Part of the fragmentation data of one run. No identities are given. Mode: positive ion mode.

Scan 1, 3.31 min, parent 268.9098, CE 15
strong (>30%): 121.955 122.095 141.971 148.921 152.995 155.858 157.077 158.873 173.875 186.882 186.998 188.916 194.911 209.876

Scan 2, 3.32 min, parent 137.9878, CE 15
strong (>30%): 98.965

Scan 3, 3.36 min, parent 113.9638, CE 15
strong (>30%): 57.035 63.042 63.959 69.004 71.992 94.899 100.008

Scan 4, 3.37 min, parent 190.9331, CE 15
strong (>30%): 132.903 150.915 152.022 168.003
medium (5-30%): 133.967 163.086 172.076

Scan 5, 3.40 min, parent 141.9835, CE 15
strong (>30%): 100.954 102.206
medium (5-30%): 100.958

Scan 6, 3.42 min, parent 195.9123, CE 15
strong (>30%): 76.092 79.091 83.002 113.965 120.951 120.956 128.000 137.005 138.948 169.164 176.031 176.897 182.092 186.957

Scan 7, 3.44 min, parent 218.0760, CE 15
strong (>30%): 62.908 79.056 106.064 116.932 118.919 118.923 132.043 136.918 137.976 139.023 147.044 152.982 161.132 178.078

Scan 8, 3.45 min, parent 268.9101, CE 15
strong (>30%): 91.055 98.952 114.983 123.894 131.911 143.889 143.987 158.975 162.089 184.007 185.885 189.864 189.939 210.885

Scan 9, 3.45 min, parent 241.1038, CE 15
strong (>30%): 96.938 107.049 132.957 133.910 135.912 139.023 140.936 149.912 150.905 158.801 171.948 184.989 188.863 194.044

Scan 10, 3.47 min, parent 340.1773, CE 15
strong (>30%): 52.008 64.097 70.040 109.979 110.057 110.142 126.938 150.043 186.219 239.891 265.320 272.820 293.195 320.672

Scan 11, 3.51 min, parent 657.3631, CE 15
strong (>30%): 657.362
medium (5-30%): 354.804 434.766
weak (<5%): 257.808 260.188 454.978 469.724 479.723 502.913 559.019 607.845 620.785 648.451 650.671

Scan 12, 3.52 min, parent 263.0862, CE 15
strong (>30%): 151.923 156.890 206.865 244.021
medium (5-30%): 72.936 94.062 131.069 133.911 150.912 169.935 184.884 186.905 190.906 227.886

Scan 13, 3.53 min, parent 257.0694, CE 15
strong (>30%): 91.056 109.065 114.957 130.069 131.068 137.896 149.939 183.091 183.992 191.049 198.023 201.855 215.889 216.888

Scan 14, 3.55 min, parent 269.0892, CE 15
strong (>30%): 96.945 98.962 132.906 150.916 163.027 164.974 168.939 188.128 197.056 198.930 211.107 234.737 235.143 257.195

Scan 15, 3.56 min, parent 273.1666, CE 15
strong (>30%): 273.165
medium (5-30%): 84.959 97.968 130.914 140.835 144.143 152.911 168.926 182.044 182.935 191.940 234.077 241.227 241.298

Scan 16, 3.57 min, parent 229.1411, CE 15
strong (>30%): 132.903 149.907 150.915 151.909 167.917 229.143
medium (5-30%): 127.056 128.903 130.058 147.064 176.920 190.977 191.143 191.941

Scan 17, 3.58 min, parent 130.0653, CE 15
strong (>30%): 98.963 130.067

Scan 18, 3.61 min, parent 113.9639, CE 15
strong (>30%): 85.083 87.885 100.046 103.036 105.906
medium (5-30%): 61.973 83.000

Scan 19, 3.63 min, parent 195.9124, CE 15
strong (>30%): 64.012 71.941 72.939 107.952 114.971 119.926 138.959 138.963 140.950 152.058 163.934 181.070

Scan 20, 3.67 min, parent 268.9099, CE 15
strong (>30%): 84.961 130.065 138.964 155.861 158.892 195.866 198.932 202.824 210.884 227.047
medium (5-30%): 133.904 149.904 202.866 206.893

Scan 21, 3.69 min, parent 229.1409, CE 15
strong (>30%): 132.903 229.139
medium (5-30%): 72.939 132.897 137.883 149.910 150.916 159.095 160.921 178.050 183.931 190.035 203.887 205.069

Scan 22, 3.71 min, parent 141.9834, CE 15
strong (>30%): 72.331 100.952

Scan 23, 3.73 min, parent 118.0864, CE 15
strong (>30%): 73.397

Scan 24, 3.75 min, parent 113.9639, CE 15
strong (>30%): 51.023 56.997 78.893 79.932 80.067 82.880 85.959 87.075 89.058 102.029 105.955 110.080
medium (5-30%): 89.003

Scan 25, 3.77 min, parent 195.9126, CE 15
strong (>30%): 56.965 74.096 97.970 102.139 109.076 121.977 129.070 138.950 138.961 140.951 140.991 147.984 152.063 185.045

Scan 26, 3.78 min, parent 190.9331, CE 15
strong (>30%): 107.048 143.970
medium (5-30%): 104.959 132.908 134.903 145.128 157.913 171.085

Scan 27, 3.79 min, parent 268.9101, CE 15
strong (>30%): 116.063 132.900 133.001 147.994 155.860 157.889 164.928 168.921 189.864 189.963 192.872 192.902 212.876 217.847

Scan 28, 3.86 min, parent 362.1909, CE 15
strong (>30%): 68.983 69.069 126.963 166.932 168.923 180.984 198.836 207.856 225.021 226.068 236.909 244.900 287.848 300.804

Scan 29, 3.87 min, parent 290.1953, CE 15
strong (>30%): 53.036 129.021 162.834 168.936 189.831 207.882 209.039 210.884 214.062 214.835 218.031 250.285 259.085 266.082

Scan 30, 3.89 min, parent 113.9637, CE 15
strong (>30%): 69.306 99.620 111.161

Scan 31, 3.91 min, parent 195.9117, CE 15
strong (>30%): 67.049 88.980 105.071 107.052 113.965 116.963 137.095 138.952 154.129 166.070 171.065 173.077

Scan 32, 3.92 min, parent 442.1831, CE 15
strong (>30%): 159.093 166.931 171.149 186.905 217.863 229.910 241.807 276.027 278.802 282.810 336.770 358.251 434.181 439.853

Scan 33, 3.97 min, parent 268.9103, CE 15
strong (>30%): 139.053 140.916 149.905 150.912 151.864 164.923 172.862 178.913 190.931 196.890 202.934 208.863 210.853 245.894

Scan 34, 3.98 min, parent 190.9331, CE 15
strong (>30%): 83.940 84.957 107.047 132.080 132.902 134.890 135.042 146.992 162.036
medium (5-30%): 151.024

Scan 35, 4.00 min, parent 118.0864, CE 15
strong (>30%): 118.085
medium (5-30%): 118.065

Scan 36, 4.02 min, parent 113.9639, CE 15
strong (>30%): 81.964 85.114 89.878 99.926 107.098

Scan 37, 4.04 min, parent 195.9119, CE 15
strong (>30%): 55.935 76.931 113.965 115.963 117.036 117.958 120.954 128.846 132.907 138.952

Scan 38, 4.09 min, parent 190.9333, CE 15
strong (>30%): 106.071 122.127 131.085 135.044 136.862

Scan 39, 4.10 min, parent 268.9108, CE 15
strong (>30%): 98.960 130.065 132.907 148.045 156.891 166.936 172.865 174.128 190.874 203.895 211.822 221.052 228.887 246.893

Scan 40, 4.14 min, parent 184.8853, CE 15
strong (>30%): 80.886 98.961 100.958 102.955 116.932 127.033 127.897 134.943 135.938 144.895 150.912 172.087

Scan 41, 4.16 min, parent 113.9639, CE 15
strong (>30%): 54.966 90.124 93.981 102.895
medium (5-30%): 60.894 73.041 92.883

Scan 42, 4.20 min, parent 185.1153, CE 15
strong (>30%): 59.972 125.031 127.894 143.899 146.899 177.003

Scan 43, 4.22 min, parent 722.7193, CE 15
strong (>30%): 93.896 94.953 159.076 165.120 229.012 303.035 303.923 434.687 543.416 545.796 663.328 670.351 716.094 722.710

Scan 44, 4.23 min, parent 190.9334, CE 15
strong (>30%): 103.089 104.957 105.913 107.051 111.969 116.932 118.053 129.070 135.044 139.005 147.888 170.087 183.053 189.105

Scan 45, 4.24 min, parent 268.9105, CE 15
strong (>30%): 106.063 114.986 123.949 128.017 132.905 153.870 156.893 170.082 183.100 183.927 198.926 201.238 210.880 214.008

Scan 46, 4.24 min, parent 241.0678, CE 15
strong (>30%): 114.958 134.913 135.035 145.968 156.889 161.029 169.886 204.082 211.095 227.109 227.117
medium (5-30%): 137.011 161.068 198.079

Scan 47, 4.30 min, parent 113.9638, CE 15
strong (>30%): 76.967

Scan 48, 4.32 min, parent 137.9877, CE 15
strong (>30%): 137.026 137.047

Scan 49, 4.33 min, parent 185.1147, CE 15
strong (>30%): 84.961 99.967 100.961 102.955 113.963 115.926 124.925 132.070
medium (5-30%): 84.957 97.992 134.984

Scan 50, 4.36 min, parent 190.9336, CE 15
strong (>30%): 107.050 107.968 109.076 112.056 137.933

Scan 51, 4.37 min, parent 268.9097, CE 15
strong (>30%): 102.092 128.895 149.910 155.860 158.972 166.934 168.981 185.886 186.885 187.882 195.871 199.083 208.903 210.881

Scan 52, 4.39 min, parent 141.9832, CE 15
strong (>30%): 59.157 96.023 100.957

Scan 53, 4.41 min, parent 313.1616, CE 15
strong (>30%): 313.164
medium (5-30%): 64.043 92.968 158.021 184.076 185.077 186.201 189.085 199.959 212.876 227.058 283.142 292.165 295.053

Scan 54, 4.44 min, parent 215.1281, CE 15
strong (>30%): 68.893 96.961 100.930 114.958 116.935 126.988 138.986 158.100 173.031 173.996 174.980 175.988 193.122 201.229

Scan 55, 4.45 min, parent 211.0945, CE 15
strong (>30%): 72.938 111.980 112.969 125.099 133.053 140.986 142.011 209.048

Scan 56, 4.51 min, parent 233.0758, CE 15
strong (>30%): 132.906 133.912 134.893 149.907 150.915 151.922 152.914 153.018
medium (5-30%): 72.937 82.956 149.924 168.923 191.940 195.912

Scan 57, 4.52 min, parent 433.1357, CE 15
strong (>30%): 135.905 156.998 164.876 199.027 211.857 247.031 270.819 285.819 328.816 329.849 335.758 353.799 373.185 422.445

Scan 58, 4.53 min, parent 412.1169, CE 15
strong (>30%): 86.095 191.038 199.830 268.844 269.828 286.861 292.837 304.854 311.785 326.796 329.383 355.806 360.678 362.313

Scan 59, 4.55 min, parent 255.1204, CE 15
strong (>30%): 65.985 78.045 106.901 109.011 116.857 150.915 155.861 164.180 168.922 188.864 198.978 234.855 251.847 255.121

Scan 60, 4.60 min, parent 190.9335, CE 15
strong (>30%): 105.031 107.047 118.943 121.983 130.900 132.907 133.154 133.912 135.050 145.957 148.902 150.914
medium (5-30%): 73.938 120.995

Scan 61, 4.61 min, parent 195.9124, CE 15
strong (>30%): 74.938 87.068 97.075 110.977 138.964 156.888
medium (5-30%): 86.956 120.954 131.973

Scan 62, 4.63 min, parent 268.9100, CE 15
strong (>30%): 63.936 67.036 89.980 96.946 108.061 123.860 139.890 169.987 179.060 191.938 199.080 213.165 237.158 267.268

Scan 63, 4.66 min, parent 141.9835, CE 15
strong (>30%): 105.444 120.305
medium (5-30%): 53.293 97.280 97.682 101.956 102.016 102.955

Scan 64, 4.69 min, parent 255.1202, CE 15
strong (>30%): 81.115 87.922 122.145 132.900 132.904 140.916 149.173 169.861 170.930 171.855 195.925 198.932 210.139 240.110

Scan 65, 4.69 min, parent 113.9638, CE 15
strong (>30%): 88.203 91.325

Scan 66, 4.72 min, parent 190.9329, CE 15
strong (>30%): 107.051 129.977 133.911 136.125
medium (5-30%): 91.056 135.940 148.897 172.035 176.110

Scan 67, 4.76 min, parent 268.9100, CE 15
strong (>30%): 74.007 81.100 130.872 135.940 143.111 151.924 157.894 169.046 190.886 195.207 226.909 245.858 248.215 256.251

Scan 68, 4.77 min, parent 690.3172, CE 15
strong (>30%): 137.081 181.059 198.127 210.026 217.083 301.748 308.372 467.717 512.670 595.463 597.445 609.630 631.631 641.555

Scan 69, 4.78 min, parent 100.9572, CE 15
strong (>30%): 81.427 81.460

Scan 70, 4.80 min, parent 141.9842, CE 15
strong (>30%): 100.958 104.005

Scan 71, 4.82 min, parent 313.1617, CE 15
strong (>30%): 124.891 166.985 178.083 211.889 212.879 245.897 275.120 313.162
medium (5-30%): 114.082 165.984 183.948 253.896 280.874 292.094

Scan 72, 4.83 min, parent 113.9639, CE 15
strong (>30%): 53.996 69.070 81.439 109.289

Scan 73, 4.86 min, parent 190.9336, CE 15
strong (>30%): 65.942 71.954 109.929 116.949 129.978 131.086 132.905 135.046 164.016
medium (5-30%): 108.055 132.900

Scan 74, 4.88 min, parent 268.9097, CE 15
strong (>30%): 52.915 97.023 97.967 98.972 113.982 132.904 148.923 155.863 180.891 191.057 209.262 210.878 213.051 266.712

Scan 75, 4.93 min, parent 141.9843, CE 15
strong (>30%): 84.961 100.076 100.959 117.989

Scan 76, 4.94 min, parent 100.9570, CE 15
strong (>30%): 100.113

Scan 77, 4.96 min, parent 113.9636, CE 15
strong (>30%): 65.886 68.986 73.062 73.966 75.958 83.038 97.854 99.943 102.961 103.878 109.072 109.990

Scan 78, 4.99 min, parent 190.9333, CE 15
strong (>30%): 82.015 95.060 108.049 132.902

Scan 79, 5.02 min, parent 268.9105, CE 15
strong (>30%): 81.084 108.902 114.944 123.990 145.061 150.980 166.934 173.869 174.043 177.009 184.031 222.856 245.995 261.768

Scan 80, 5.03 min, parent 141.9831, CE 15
strong (>30%): 75.223 100.958 108.964 129.068

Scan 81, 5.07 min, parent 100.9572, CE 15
strong (>30%): 96.211

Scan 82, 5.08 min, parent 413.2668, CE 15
strong (>30%): 145.089 191.823 215.852 249.832 260.772 265.811 268.853 293.823 298.040 333.762 336.796 356.806 375.809 413.266

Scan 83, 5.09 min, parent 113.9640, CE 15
strong (>30%): 57.931 61.948 65.914 72.947 74.929 90.980 94.897 102.084

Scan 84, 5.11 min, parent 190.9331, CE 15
strong (>30%): 71.931 83.867 109.929 116.934 124.078 134.902 135.047 152.906 168.923
medium (5-30%): 86.952 121.970

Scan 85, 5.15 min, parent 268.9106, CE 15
strong (>30%): 116.908 129.831 133.101 133.830 140.151 142.934 156.975 160.882 161.870 168.900 199.935 214.006 233.857 259.303

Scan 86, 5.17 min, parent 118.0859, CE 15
strong (>30%): 86.673

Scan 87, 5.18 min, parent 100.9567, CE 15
strong (>30%): 50.731 52.825 73.622

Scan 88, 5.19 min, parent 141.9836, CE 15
strong (>30%): 54.318 97.968 118.067

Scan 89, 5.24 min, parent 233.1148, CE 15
strong (>30%): 132.904 150.914 167.919
medium (5-30%): 132.069 133.909 134.896 134.905 149.904 149.909 150.159 150.920 170.999 186.973 233.112

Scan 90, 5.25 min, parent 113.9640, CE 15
strong (>30%): 108.830 110.316

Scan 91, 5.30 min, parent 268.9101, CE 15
strong (>30%): 149.910 176.894 180.919 189.959 200.867 204.838 205.076 205.940 223.874 226.914 233.043 239.779 240.192 249.306

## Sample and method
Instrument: Waters SYNAPT G2-S
